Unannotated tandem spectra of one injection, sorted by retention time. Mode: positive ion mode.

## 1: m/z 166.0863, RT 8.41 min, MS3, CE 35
{"ions": [[51.9605, 20], [56.1073, 19], [61.2465, 19], [62.8715, 18], [74.7347, 19], [79.0547, 31], [81.0578, 32], [81.9694, 20], [93.0578, 24], [96.0810, 1000], [106.0651, 230], [107.0732, 173], [120.0811, 124], [121.0882, 45], [122.0963, 101], [124.0759, 291], [148.0758, 51], [148.1765, 35], [166.0868, 83]]}

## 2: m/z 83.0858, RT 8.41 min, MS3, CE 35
{"ions": [[55.0546, 1000], [55.6185, 262], [57.4701, 302], [62.4531, 253], [66.1881, 250]]}

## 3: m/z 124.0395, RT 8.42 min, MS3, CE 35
{"ions": [[60.3359, 57], [60.4783, 69], [62.7365, 71], [78.0341, 341], [80.0494, 506], [88.8960, 85], [96.0446, 169], [124.0395, 1000]]}

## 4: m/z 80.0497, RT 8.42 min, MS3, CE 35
{"ions": [[53.0388, 192], [70.3807, 26], [80.0497, 1000]]}

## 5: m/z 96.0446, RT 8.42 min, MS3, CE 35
{"ions": [[68.0497, 87], [78.0344, 154], [96.0446, 1000]]}

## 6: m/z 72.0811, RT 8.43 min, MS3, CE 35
{"ions": [[55.0546, 249], [56.0497, 170], [57.0577, 274], [70.0653, 214], [72.0809, 1000]]}

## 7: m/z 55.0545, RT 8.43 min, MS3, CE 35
{"ions": [[52.2855, 1000]]}

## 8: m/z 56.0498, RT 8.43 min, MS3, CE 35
{"ions": [[50.7085, 543], [53.1300, 558], [56.0496, 1000]]}

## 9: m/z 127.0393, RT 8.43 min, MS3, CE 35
{"ions": [[53.0390, 119], [53.2844, 60], [91.5806, 58], [102.8081, 52], [109.0285, 92], [127.0390, 1000]]}

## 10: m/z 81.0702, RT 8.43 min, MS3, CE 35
{"ions": [[53.0389, 1000], [71.0948, 761], [73.8578, 658], [78.6181, 616]]}

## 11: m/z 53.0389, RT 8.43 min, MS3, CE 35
{"ions": [[50.2216, 708], [51.0233, 1000], [51.4398, 762]]}

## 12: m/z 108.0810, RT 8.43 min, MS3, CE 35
{"ions": [[52.5459, 241], [65.0391, 224], [67.0549, 331], [79.3450, 215], [88.8564, 202], [90.5340, 210], [93.0577, 441], [93.8439, 255], [108.0813, 1000]]}

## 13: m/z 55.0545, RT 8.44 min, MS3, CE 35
{"ions": [[51.2018, 978], [51.6762, 1000]]}

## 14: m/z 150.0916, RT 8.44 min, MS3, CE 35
{"ions": [[55.2238, 254], [71.2284, 248], [99.5265, 234], [101.8683, 250], [108.0812, 942], [150.0923, 1000]]}

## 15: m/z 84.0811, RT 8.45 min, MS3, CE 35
{"ions": [[55.0548, 48], [56.0497, 436], [67.0542, 35], [70.0658, 26], [82.0656, 73], [84.0810, 1000]]}

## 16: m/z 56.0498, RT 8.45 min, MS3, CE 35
{"ions": [[50.0786, 981], [52.4400, 1000]]}

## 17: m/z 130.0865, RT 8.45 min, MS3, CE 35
{"ions": [[65.6220, 1000]]}

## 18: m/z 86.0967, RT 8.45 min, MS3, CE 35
{"ions": [[50.7847, 911], [53.0942, 862], [53.7498, 1000], [56.7102, 792], [57.3055, 837], [62.8509, 877], [63.1204, 960], [63.3382, 834], [65.6081, 819], [66.6799, 767], [69.4714, 990], [69.9925, 762], [73.2623, 995], [75.3070, 860], [75.4419, 837], [77.6969, 851], [83.8251, 794]]}

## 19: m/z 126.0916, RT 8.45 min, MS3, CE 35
{"ions": [[81.3438, 996], [83.6227, 1000]]}

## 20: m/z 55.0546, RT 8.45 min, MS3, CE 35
{"ions": [[50.9223, 292], [50.9934, 348], [51.0232, 1000], [51.4315, 369], [52.0002, 331], [52.4847, 421]]}

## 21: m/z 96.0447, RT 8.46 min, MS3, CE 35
{"ions": [[58.0683, 157], [78.0343, 679], [96.0443, 1000]]}

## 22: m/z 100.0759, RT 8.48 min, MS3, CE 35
{"ions": [[56.0498, 420], [67.2777, 125], [68.8893, 110], [69.6620, 115], [100.0757, 1000]]}

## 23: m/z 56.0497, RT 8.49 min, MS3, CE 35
{"ions": [[50.2622, 404], [52.9007, 405], [53.1311, 378], [53.3025, 425], [53.9633, 472], [54.5278, 387], [56.0498, 1000]]}

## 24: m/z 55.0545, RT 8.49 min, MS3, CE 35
{"ions": [[51.2131, 1000]]}

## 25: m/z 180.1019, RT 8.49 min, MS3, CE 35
{"ions": [[74.5459, 14], [79.0542, 24], [91.0542, 20], [93.0701, 27], [106.0652, 38], [107.0736, 83], [107.9516, 15], [108.0810, 27], [110.0967, 211], [120.0606, 23], [120.0809, 982], [121.0888, 1000], [134.0960, 119], [135.1045, 51], [136.1126, 89], [138.0915, 483], [142.2649, 17], [148.1753, 27], [162.0910, 165], [178.2907, 79], [180.1018, 703]]}

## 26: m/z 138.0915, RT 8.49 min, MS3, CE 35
{"ions": [[69.0044, 228], [73.6857, 158], [73.8281, 196], [77.0390, 257], [94.0658, 310], [95.0497, 256], [95.0733, 1000], [110.0970, 886], [120.0808, 226], [138.0921, 188]]}

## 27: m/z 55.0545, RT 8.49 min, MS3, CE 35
{"ions": [[52.4628, 1000]]}

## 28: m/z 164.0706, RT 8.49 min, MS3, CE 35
{"ions": [[52.2791, 381], [87.7037, 448], [105.4368, 474], [136.0761, 1000], [148.1777, 527], [157.7540, 395]]}

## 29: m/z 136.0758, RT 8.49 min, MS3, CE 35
{"ions": [[51.5149, 720], [52.3015, 802], [53.2790, 716], [55.3090, 728], [57.1376, 732], [59.9443, 743], [61.8224, 1000], [62.0404, 633], [65.9037, 625], [67.7613, 741], [74.7195, 735], [76.8859, 661], [79.3780, 825], [90.4006, 737], [93.1393, 744], [98.8307, 893], [99.4013, 755], [110.3099, 727], [119.3011, 714], [120.8614, 670], [121.1325, 723], [121.6647, 731], [125.0200, 712], [133.1261, 860]]}

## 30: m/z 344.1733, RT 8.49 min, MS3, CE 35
{"ions": [[55.0178, 53], [92.0135, 55], [108.0813, 156], [120.0629, 51], [120.0815, 194], [121.0887, 513], [122.0952, 76], [136.0760, 572], [148.1904, 119], [156.9989, 60], [164.0707, 1000], [166.0868, 133], [179.0950, 146], [180.1032, 353], [211.1237, 299], [212.1307, 307], [225.1380, 227], [271.1463, 122], [285.1610, 500]]}

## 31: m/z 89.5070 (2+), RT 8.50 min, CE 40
{"ions": [[53.1261, 67], [55.9348, 199], [72.0449, 165], [72.0812, 244], [72.9374, 1000], [77.9992, 206], [87.0043, 256], [99.9480, 181], [113.9640, 921], [157.3888, 62], [166.4030, 71], [178.2852, 251]]}

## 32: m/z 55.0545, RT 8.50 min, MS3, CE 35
{"ions": [[50.2441, 894], [50.3373, 1000], [52.3213, 711]]}

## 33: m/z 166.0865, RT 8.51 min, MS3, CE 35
{"ions": [[51.9343, 82], [76.6982, 92], [90.4295, 92], [96.0809, 1000], [106.0650, 160], [107.0733, 141], [122.0970, 134], [124.0762, 238], [148.1722, 114]]}

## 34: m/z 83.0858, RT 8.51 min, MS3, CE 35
{"ions": [[50.2242, 842], [55.0551, 1000]]}

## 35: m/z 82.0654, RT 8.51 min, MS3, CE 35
{"ions": [[50.0171, 615], [50.4696, 539], [50.4873, 513], [55.0544, 1000], [55.7364, 528], [57.5161, 489], [57.9199, 614], [61.9002, 582], [64.4669, 653], [67.6357, 540], [69.9187, 540], [70.3115, 505], [70.7292, 580], [71.4453, 667], [74.0604, 548], [74.1773, 551], [76.3149, 648]]}

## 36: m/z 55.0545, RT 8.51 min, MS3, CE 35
{"ions": [[50.3071, 1000], [50.4934, 935], [51.2919, 877]]}

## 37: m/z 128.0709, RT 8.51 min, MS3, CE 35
{"ions": [[54.9766, 985], [108.4751, 1000]]}

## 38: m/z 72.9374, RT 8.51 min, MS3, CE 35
{"ions": [[54.2598, 392], [55.9347, 707], [72.9372, 1000]]}

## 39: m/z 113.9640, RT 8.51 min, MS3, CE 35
{"ions": [[59.1132, 265], [72.9377, 1000]]}

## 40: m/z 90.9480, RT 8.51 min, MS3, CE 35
{"ions": [[65.3193, 577], [72.9374, 1000]]}

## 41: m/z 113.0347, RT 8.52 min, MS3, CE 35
{"ions": [[53.6889, 836], [57.9105, 667], [60.6183, 732], [60.8703, 942], [62.5898, 791], [64.5279, 823], [64.7899, 718], [67.1264, 765], [67.6202, 855], [69.0549, 907], [69.1766, 730], [69.7835, 1000], [75.3343, 790], [86.9352, 817], [88.2896, 834], [96.5898, 893], [96.6303, 891], [97.7402, 939], [104.9510, 796], [106.9963, 916]]}

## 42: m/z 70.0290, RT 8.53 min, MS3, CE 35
{"ions": [[52.7868, 771], [70.0284, 1000]]}

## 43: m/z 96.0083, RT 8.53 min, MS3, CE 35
{"ions": [[79.2583, 554], [96.0087, 1000]]}

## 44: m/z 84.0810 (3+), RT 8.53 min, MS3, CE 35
{"ions": [[84.0808, 1000], [120.5500, 698], [178.2782, 552], [194.4960, 519]]}

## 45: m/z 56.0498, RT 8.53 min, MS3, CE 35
{"ions": [[50.4220, 883], [50.6806, 959], [51.6589, 792], [51.6666, 883], [53.2588, 943], [53.4712, 846], [54.0203, 904], [54.0259, 1000], [54.3306, 897]]}

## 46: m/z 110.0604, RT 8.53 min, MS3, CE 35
{"ions": [[53.2407, 588], [86.1069, 445], [110.0607, 1000]]}

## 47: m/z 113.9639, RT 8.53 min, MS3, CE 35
{"ions": [[66.7196, 150], [72.9372, 1000], [75.1275, 163], [100.5947, 169]]}

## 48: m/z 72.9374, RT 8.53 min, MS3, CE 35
{"ions": [[58.2864, 453], [70.3852, 433], [70.5250, 409], [72.9373, 1000]]}

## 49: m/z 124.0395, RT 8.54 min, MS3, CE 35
{"ions": [[78.0342, 293], [80.0498, 569], [82.5671, 61], [96.0446, 150], [124.0395, 1000]]}

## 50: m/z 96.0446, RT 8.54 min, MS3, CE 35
{"ions": [[50.9263, 51], [68.0504, 110], [75.8468, 49], [78.0342, 180], [81.9631, 52], [96.0444, 1000]]}

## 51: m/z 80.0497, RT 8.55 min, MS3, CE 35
{"ions": [[53.0389, 143], [55.0752, 25], [59.3096, 24], [70.3891, 23], [80.0497, 1000]]}

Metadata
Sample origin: Homo sapiens
Acquired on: Thermo Fusion Tribrid Orbitrap
This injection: material: feces; extract: 80% methanol with 0.1% formic acid; chromatography: Reversed phase; BEH C18 column (2.1 × 100 mm, 1.7 µm particle size; ); treatment: defined diet
Dataset: Global profiling for human feces
